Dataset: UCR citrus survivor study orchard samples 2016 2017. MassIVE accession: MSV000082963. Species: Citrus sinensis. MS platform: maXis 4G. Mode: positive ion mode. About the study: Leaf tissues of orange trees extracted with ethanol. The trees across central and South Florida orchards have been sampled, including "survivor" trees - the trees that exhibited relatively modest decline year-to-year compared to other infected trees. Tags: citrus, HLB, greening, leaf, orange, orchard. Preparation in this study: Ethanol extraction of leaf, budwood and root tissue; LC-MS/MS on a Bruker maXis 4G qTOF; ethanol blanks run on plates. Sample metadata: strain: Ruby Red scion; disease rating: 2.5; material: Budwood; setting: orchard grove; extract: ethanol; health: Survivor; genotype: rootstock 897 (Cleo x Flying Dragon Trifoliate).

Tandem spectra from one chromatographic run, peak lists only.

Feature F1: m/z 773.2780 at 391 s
773.2792=100 441.1187=17 674.8337=17 440.1260=16 472.0700=16 517.2847=15 770.6826=14 515.1451=14 119.0844=13 616.9981=13 705.1066=12 713.6115=12 543.6684=12 632.7453=12

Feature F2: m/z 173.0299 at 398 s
150.0136=100 130.9682=22 162.0032=15 148.9767=13 143.9953=12 133.9226=12 133.9670=12 149.9853=12 98.9731=11 160.0924=11 104.1187=10 132.0027=8 122.0250=5

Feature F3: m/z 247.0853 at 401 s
214.0443=100 245.1161=69 201.0198=58 215.0674=56 226.0575=37 145.0309=33 224.0721=33 81.0643=29 179.9929=28 202.0228=27 192.0651=23 183.0860=20 186.0526=20 224.0456=20

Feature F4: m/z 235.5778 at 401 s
215.0669=100 224.0696=63 190.0367=35 181.0327=25 215.0428=22 201.0689=21 157.0139=16 206.0536=16 196.0400=15 147.0322=14 193.9431=13 81.0718=11 200.0351=10 165.0420=9

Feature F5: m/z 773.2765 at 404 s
773.2756=100 441.1200=11 153.1299=8 621.1541=8 440.1209=8 277.0454=6 337.1400=6 622.7370=6 419.1295=6 647.3807=5 622.1510=5 710.1775=5 444.1411=5 546.5087=5

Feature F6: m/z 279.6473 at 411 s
240.0966=100 184.0736=87 154.0101=39 241.8458=39 167.9196=38 194.9093=35 278.1458=33 220.9785=32 237.9599=29 270.7957=29 228.0192=26 104.1049=24 154.9357=24 220.9310=24

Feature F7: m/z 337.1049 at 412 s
337.1050=100 306.0933=9 168.8658=8 93.9821=8 200.0459=7 303.8967=7 119.0852=7 329.8788=7 289.8978=6 310.8983=6 318.9381=6 291.1191=6 312.9000=6 287.2483=6

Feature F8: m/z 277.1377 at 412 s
277.1351=100 156.0351=28 149.0082=15 234.9488=13 252.9510=11 260.1043=11 121.1038=10 240.0954=10 112.9911=9 124.9899=8 154.0168=8 157.0318=8 229.9948=7 167.0256=7

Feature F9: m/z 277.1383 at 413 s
277.1382=100 156.0366=32 229.9979=7 257.9695=6 147.0349=5 234.9503=4 149.0140=4 252.9640=4 167.0243=4 177.0065=3 233.0307=3 168.0556=3 93.0692=3 208.8405=3

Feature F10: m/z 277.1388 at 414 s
277.1370=100 149.0110=16 234.9513=14 147.0356=11 252.9623=11 99.9884=10 156.0371=8 230.0001=8 265.0831=7 98.9774=7 121.0991=7 156.0188=7 265.9426=7 203.0213=7

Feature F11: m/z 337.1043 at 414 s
337.1053=100 261.2668=9 293.1140=8 307.9048=8 315.0049=8 294.9340=7 260.9015=7 171.0514=7 319.2360=7 130.0699=6 315.8821=6 322.8926=6 290.9025=6 262.2242=6

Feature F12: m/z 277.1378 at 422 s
277.1378=100 234.9537=9 257.9630=8 156.0337=8 171.0626=8 130.9982=8 229.9901=7 196.1117=7 252.9635=7 230.9361=6 254.9489=6 133.0968=5 259.9252=5 256.0873=5

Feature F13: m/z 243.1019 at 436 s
243.0981=100 189.0544=35 201.0510=12 171.0805=12 228.0887=11 240.9522=11 124.0753=11 174.0644=11 231.1572=10 155.9391=10 203.0665=10 188.0436=9 173.0595=9 210.0640=9

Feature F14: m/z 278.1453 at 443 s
278.1414=100 156.0345=32 147.0300=21 109.1024=17 275.0613=15 84.9585=12 149.0126=12 212.9221=11 75.0341=10 216.9561=10 261.1149=10 198.9498=9 229.9913=9 255.9570=9

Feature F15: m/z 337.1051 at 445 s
337.1052=100 335.2590=13 250.1180=8 276.9122=8 298.9088=7 314.0518=7 332.6913=7 308.9170=7 158.9201=6 174.9312=6 159.0312=6 303.1739=6 327.9194=6 261.8764=6

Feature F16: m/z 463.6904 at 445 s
335.2579=100 463.6902=24 252.1005=18 455.1661=15 432.1783=13 359.8733=11 426.6732=10 409.6659=9 302.8980=9 337.2737=8 384.8563=8 234.0798=8 336.2564=8 353.4219=8

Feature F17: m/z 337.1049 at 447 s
337.1012=100 227.1253=31 165.0927=27 239.9468=18 248.9532=13 280.9266=12 164.0428=12 335.2115=12 244.8758=11 259.1398=11 229.0902=10 333.3516=10 318.8843=10 320.1463=10

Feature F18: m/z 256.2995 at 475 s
229.0508=100 256.2976=85 252.9532=72 223.0437=65 244.0711=42 205.0431=41 217.0892=40 229.0911=35 241.0846=35 85.1006=34 168.0755=34 199.1113=34 253.9497=33 188.0445=29

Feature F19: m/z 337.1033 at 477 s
337.1050=100 281.0732=16 294.9154=13 335.2173=13 289.0002=10 265.1313=10 167.1115=10 212.9191=9 118.9876=9 151.1137=9 290.9049=9 221.0152=8 286.8945=8 171.0378=8

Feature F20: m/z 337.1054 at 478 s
337.1028=100 308.9095=36 307.0946=19 323.8775=17 312.9203=15 335.1363=15 169.0613=14 123.1140=14 314.1153=13 332.2232=13 183.0302=12 260.0211=12 315.1158=12 267.1521=11

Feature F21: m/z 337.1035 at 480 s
337.1051=100 306.0994=38 315.1032=20 163.0450=17 304.0991=15 151.1178=14 165.0735=13 243.8722=13 312.9240=12 99.9842=12 266.1319=12 314.9583=12 212.9190=11 316.0967=11

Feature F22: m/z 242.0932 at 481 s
219.0777=100 233.0859=42 210.0739=29 173.0643=18 177.0459=17 195.0522=16 189.0514=16 131.0508=11 171.9672=10 164.0383=10 224.0824=9 191.0501=9 224.2683=9 204.9646=9

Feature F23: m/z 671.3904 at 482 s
349.1400=100 345.2377=37 350.1430=20 243.1740=15 346.2426=11 125.0570=8 349.0906=6 244.1675=5 669.2913=3

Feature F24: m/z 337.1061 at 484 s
337.1045=100 313.2117=11 95.0848=9 264.1550=9 274.0537=8 278.1127=8 293.1438=7 308.9055=7 331.3994=7 89.0567=7 257.0731=7 305.1852=7 180.1816=6 245.7709=6

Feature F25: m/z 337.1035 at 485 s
337.1048=100 270.7478=13 268.0842=13 331.8968=13 153.1304=12 327.0524=12 101.0854=12 165.0558=10 257.0374=10 236.8959=10 232.9316=9 273.9459=9 279.0687=9 314.1840=9

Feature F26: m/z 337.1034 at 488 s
337.1065=100 221.1586=17 199.0798=16 290.8971=16 119.0840=13 273.1046=13 274.8728=13 200.9493=13 129.0657=12 203.0325=12 231.0217=12 237.0247=12 239.9877=11 281.9591=10

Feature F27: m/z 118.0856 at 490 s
118.0844=100 94.9376=12 99.9456=7

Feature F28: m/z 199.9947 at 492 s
185.0521=100 175.9724=93 176.9736=75 163.1510=67 168.0800=65 167.0136=64 162.9369=51 184.1167=49 186.0537=49 147.1132=47 174.9799=47 128.9507=38 182.0719=38 188.0525=38

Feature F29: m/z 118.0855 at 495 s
118.0860=100 91.0521=6

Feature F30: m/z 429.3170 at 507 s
429.3181=100 171.8406=7 410.6630=6 81.9954=6 337.4033=6 259.0993=5 377.3907=5 317.9076=5 389.1769=5 352.8886=5 81.0691=4 153.0251=4 95.0816=4 253.1303=4

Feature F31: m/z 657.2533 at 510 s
597.2333=100 657.2543=94 569.2318=24 654.3026=24 481.1443=23 441.1872=20 467.1744=18 598.2346=14 497.1695=12 532.0424=11 600.2410=11 83.0490=11 569.1733=10 453.1506=10

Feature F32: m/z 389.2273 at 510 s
389.2298=100 367.1154=15 366.1230=15 359.8707=12 344.8844=10 369.8680=10 375.1238=10 337.8466=9 376.1011=9 269.9138=8 339.1425=8 301.0900=7 308.0950=7 177.1159=7

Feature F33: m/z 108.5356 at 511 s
87.0055=100 96.0084=31 97.9820=23 86.0058=20

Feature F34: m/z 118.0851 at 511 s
118.0838=100 113.9648=9

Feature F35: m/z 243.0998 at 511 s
243.0981=100 189.0537=36 171.0443=31 219.0800=28 221.0186=27 147.0431=23 212.0136=23 179.9644=23 115.0527=21 175.0377=20 201.0543=20 221.1156=19 81.0677=17 240.9563=17

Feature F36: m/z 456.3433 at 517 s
456.3402=100 412.2709=60 390.3494=17 399.0792=17 438.1910=14 369.8693=13 413.2729=12 424.8603=12 386.8755=12 308.9079=11 417.8349=11 408.3573=10 120.9744=10 370.8900=10

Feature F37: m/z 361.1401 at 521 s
224.0072=100 262.0476=96 253.0296=91 231.1703=73 341.3569=71 187.0310=67 269.9165=64 294.9001=64 200.0030=60 330.3853=60 340.9271=58 258.9863=53 332.4069=53 348.8816=53

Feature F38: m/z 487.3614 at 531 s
487.3643=100 399.3482=11 86.0980=11 368.9027=11 414.8500=10 339.2087=10 277.1422=9 439.9138=9 337.2088=9 147.1140=8 276.8462=8 400.8255=8 437.3317=8 227.0967=8

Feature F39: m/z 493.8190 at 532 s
493.8205=100 310.1943=6 317.2101=4 480.3162=4 366.7419=4 414.7654=3 400.8349=3 479.8224=3 423.7853=3 301.6902=3 447.5315=2 345.2398=2 299.1768=2 344.8268=2

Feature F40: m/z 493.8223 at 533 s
493.8212=100 366.7333=4 423.2793=3 310.1968=2 265.0842=2 235.1217=2 480.3145=2 312.6658=2 331.1961=2 485.3163=2 370.0662=2 273.1602=2 344.1943=2 307.1920=2

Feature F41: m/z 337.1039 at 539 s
337.1058=100 335.1921=24 335.1436=20 203.1208=16 324.0519=14 140.0701=12 185.0381=11 275.0561=11 170.9499=11 287.8713=11 227.0632=10 175.9939=10 180.0067=10 299.1663=9

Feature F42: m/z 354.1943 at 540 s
303.1834=100 285.1727=31 321.1931=18 331.1725=11 314.9221=11 304.1892=9 288.7930=9 267.1596=8 326.2171=7 331.3925=7 249.0231=7 285.1343=7 227.1158=6 261.8660=6

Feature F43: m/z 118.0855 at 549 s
118.0863=100 116.9743=17 117.0578=8

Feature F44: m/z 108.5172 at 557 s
76.0827=100 98.0125=63 87.0031=53 96.0092=53 105.0394=39 86.0465=35

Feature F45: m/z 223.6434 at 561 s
212.1373=100 149.0100=44 131.0004=33 203.1305=23 221.1495=20 199.9986=15 143.9680=14 114.0139=12 222.1156=11 167.0192=10 185.1187=9 189.9717=9 176.9765=8 194.1186=8

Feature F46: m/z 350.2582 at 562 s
350.2563=100 313.2702=23 331.2877=16 313.2050=15 331.2153=13 149.0148=12 314.2684=10 332.2055=8 297.8959=7 112.0271=7 223.0493=7 231.1504=7 95.0818=7 328.7517=6

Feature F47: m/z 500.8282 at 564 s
500.8294=100 486.8296=5 297.6946=3 396.2548=3 317.2032=3 430.7853=3 317.7061=3 255.1536=3 331.2022=3 284.1685=3 419.9999=3 283.1806=3 311.2179=2 492.3277=2

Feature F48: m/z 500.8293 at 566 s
500.8293=100 486.8368=5 430.2918=5 297.7018=3 373.7502=3 317.7060=2 430.7870=2 317.2007=2 374.2467=2 491.8243=2 302.6909=2 443.7972=2 401.7821=1 378.7372=1

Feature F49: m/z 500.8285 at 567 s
500.8288=100 486.8265=2 430.2910=2 297.6955=2 206.0904=2 229.1368=1 373.7479=1 330.7060=1 379.2505=1 455.1082=1 337.2341=1 339.7231=1 256.1219=1 375.2635=1

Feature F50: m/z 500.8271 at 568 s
500.8314=100 317.2101=7 492.8344=6 450.7343=4 378.2669=4 359.8755=4 279.1656=4 401.8459=4 469.0462=4 322.6960=4 356.2127=4 374.2435=4 148.8181=4 149.0977=3

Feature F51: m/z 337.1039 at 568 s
337.1053=100 188.0692=20 229.0681=15 292.9012=15 210.1866=13 334.0589=13 308.9125=11 333.3299=11 246.9491=10 290.8991=10 335.2058=10 287.8942=10 293.8908=10 123.0115=9

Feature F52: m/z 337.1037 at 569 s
337.1036=100 312.9460=8 320.9108=7 311.1828=6 144.0000=6 295.9089=6 326.9213=6 242.0105=6 264.8878=5 264.2982=4 312.2339=4

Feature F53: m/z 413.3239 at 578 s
413.3227=100 320.9564=14 304.2095=13 388.8943=12 316.8514=11 410.9677=11 370.8854=10 278.9088=10 366.8673=10 342.8151=9 292.9076=9 342.8740=9 360.9018=9 336.9270=9

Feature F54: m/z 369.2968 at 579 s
369.2960=100 335.7975=12 193.9470=10 336.8414=9 150.9737=7 285.0627=7 344.1121=7 229.0831=7 324.0316=7 327.6969=7 363.1828=7 262.0555=6 274.9218=6 330.8879=6

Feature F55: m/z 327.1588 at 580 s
325.2708=100 314.1617=29 255.1541=27 297.1059=27 239.0714=26 294.0911=18 271.0920=17 315.3858=16 145.0602=16 165.0954=16 176.8942=16 185.0620=15 238.8525=15 262.0476=15

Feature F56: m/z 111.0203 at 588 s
106.0141=100 97.0075=73 111.0197=66 87.0036=35 88.0029=35 109.0189=18 107.0126=17 99.0063=16 79.0165=16 92.8971=16 97.0301=15 96.0066=15 79.0019=14 98.0032=13

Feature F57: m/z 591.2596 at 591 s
591.2618=100 487.2489=14 531.2418=9 532.2503=6 473.2284=6 488.2480=5 459.2499=5 474.2435=5 533.2589=4 475.2419=4 486.2366=3 485.2415=3 444.2284=3 589.2368=2

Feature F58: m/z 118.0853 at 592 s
118.0846=100 98.9894=10 116.0222=4

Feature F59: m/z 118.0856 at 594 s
118.0864=100 85.9447=9

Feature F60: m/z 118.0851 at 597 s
118.0845=100 115.9628=10 76.9328=5

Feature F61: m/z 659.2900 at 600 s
659.2877=100 326.0343=10 337.0225=10 634.2747=10 536.9010=9 281.0760=8 421.8455=8 135.1135=8 415.3600=8 515.7747=8 569.2720=8 172.9573=8 238.8943=8 557.2764=8

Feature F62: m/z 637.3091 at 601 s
637.3077=100 581.2374=90 337.0143=22 227.0453=19 239.0475=13 255.1042=12 525.1778=12 582.2426=11 469.1149=10 393.0866=9 569.3033=9 635.3093=9 434.3064=9 548.2188=9

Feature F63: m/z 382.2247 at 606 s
331.2147=100 313.2097=19 349.2191=12 89.0577=10 197.0391=9 331.8886=8 314.1346=8 360.2538=8 200.9761=7 337.0663=7 350.8721=7 330.3838=7 239.0527=6 359.1318=6

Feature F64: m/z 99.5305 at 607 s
97.0105=100 87.0068=78 94.0127=71 78.9850=69 88.0222=62

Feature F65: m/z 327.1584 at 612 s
327.1620=100 271.0951=12 241.0475=11 301.9167=11 285.1154=11 281.9743=10 239.0659=9 287.9113=9 280.9201=8 275.0004=8 310.8963=7 311.0418=7 198.0687=7 237.0291=6

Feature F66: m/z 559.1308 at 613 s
559.1311=100 357.0620=7 373.1067=6 133.0847=6 225.0338=6 511.3340=6 465.7778=6 472.7487=5 340.2773=5 428.8147=5 259.0952=4 404.2631=4 537.6126=4 365.8390=4

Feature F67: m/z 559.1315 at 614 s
559.1296=100 557.2946=11 328.3891=10 421.1418=9 549.3424=8 208.0273=7 372.0987=7 528.8760=7 294.9585=7 355.2173=7 447.6815=7 518.8430=7 90.0639=7 117.0089=7

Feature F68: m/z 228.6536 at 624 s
175.0361=100 187.0359=45 147.0418=43 181.9765=38 186.9501=37 149.0229=35 153.0709=33 204.9603=33 206.0932=33 97.1037=31 201.0511=31 167.0193=29 213.0352=29 226.1511=29

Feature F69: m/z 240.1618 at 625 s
149.0111=100 226.1520=99 217.1460=64 131.0005=47 167.0219=43 208.1394=25 95.0838=13 85.0992=11 217.8187=10 238.1592=10 233.9271=7 127.1559=7 150.0652=7 218.1405=7

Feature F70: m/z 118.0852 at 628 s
118.0837=100 104.0172=14 108.9559=9 100.9523=9 112.1075=8 94.9431=8

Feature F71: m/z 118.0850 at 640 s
118.0854=100 94.9418=11

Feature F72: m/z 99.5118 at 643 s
97.0075=100 88.0043=85 96.9450=60 78.9975=57 89.0009=40

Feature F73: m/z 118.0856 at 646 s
118.0847=100 117.9600=21 116.9708=19 117.0192=8 117.0047=7

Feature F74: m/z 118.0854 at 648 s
118.0867=100 94.9357=5

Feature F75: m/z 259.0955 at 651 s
229.0486=100 173.0578=66 243.0708=64 200.0569=60 234.9420=60 253.9038=59 201.0518=58 227.0705=56 175.0010=42 115.9579=40 147.0145=38 213.0950=38 133.0631=37 210.8654=37

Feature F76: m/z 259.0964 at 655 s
259.0925=100 243.0626=16 199.0729=15 229.0559=15 244.0698=15 252.9469=14 192.9175=13 205.0595=12 171.0534=12 189.0576=12 234.9454=10 227.0726=10 184.0521=10 210.8751=10

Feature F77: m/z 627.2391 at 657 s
627.2396=100 567.2181=13 459.2190=7 539.1847=7 494.1813=7 495.2046=5 569.2079=4 496.1587=4 479.1645=4 541.1823=4 508.2152=3 467.1407=3 617.2620=3 474.2365=3

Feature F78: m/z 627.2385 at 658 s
627.2347=100 567.2136=14 539.1831=14 494.1894=9 568.2123=6 481.1901=4 495.1947=4 569.2152=4 482.1707=3 497.1824=3 509.1828=3 541.1858=3 397.3341=3 480.1743=3

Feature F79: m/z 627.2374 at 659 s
627.2346=100 567.2084=14 480.1638=10 533.2441=10 569.2113=9 539.1929=9 548.0209=8 481.1556=8 565.2207=7 570.1963=7 164.9256=7 567.4307=7 568.0166=6 564.6555=6

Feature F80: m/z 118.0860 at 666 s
118.0844=100 76.9264=6 85.0364=6 94.9222=5 98.9609=5

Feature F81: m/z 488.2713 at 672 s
488.2738=100 335.1909=47 317.1777=37 349.1632=18 318.1839=15 79.0516=12 349.1154=10 336.1961=9 147.1218=9 373.2035=8 237.0227=8 279.0349=7 219.0164=7 479.2945=7

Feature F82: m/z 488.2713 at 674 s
488.2733=100 335.1883=66 317.1782=37 336.1970=15 468.3884=13 189.0071=11 321.2241=10 421.7284=8 97.0281=7 121.1062=7 215.9261=7 121.0580=7 127.0743=7 158.9951=7

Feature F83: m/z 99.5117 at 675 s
97.0079=100 88.0023=54 98.0039=40 88.0214=35

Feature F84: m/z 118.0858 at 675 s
118.0861=100 113.9948=6

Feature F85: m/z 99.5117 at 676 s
97.0095=100 88.0042=47 89.0008=30 93.9620=29 91.0063=24 79.0002=23 74.9382=14

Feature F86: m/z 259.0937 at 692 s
259.0961=100 229.0494=24 243.0635=9 227.0750=8 216.0442=8 235.8823=8 215.0757=8 189.0471=7 217.1205=7 192.8717=7 252.9461=7 233.9022=7 227.0499=6 178.0237=6

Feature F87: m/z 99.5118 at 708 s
97.0104=100 96.9890=30 88.0022=29 90.9481=21 98.0030=18

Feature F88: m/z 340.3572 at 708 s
340.3570=100 338.2877=17 338.0970=11 107.9691=10 182.1586=9 338.3299=8 319.0748=7 321.1621=7 299.0898=5 201.9685=5 333.8670=5 201.8869=4

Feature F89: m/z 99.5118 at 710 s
97.0087=100 99.5113=84 88.0025=22 88.5085=20 87.0038=10

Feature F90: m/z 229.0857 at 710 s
229.0880=100 186.9807=17 215.0618=16 213.0521=14 119.0593=12 187.0147=11 157.0688=11 175.0376=10 201.0502=10 128.0624=9 141.0627=8 186.0648=8 200.0706=8 201.0687=7

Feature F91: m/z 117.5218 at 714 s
74.9349=100 94.9314=89 76.9294=74
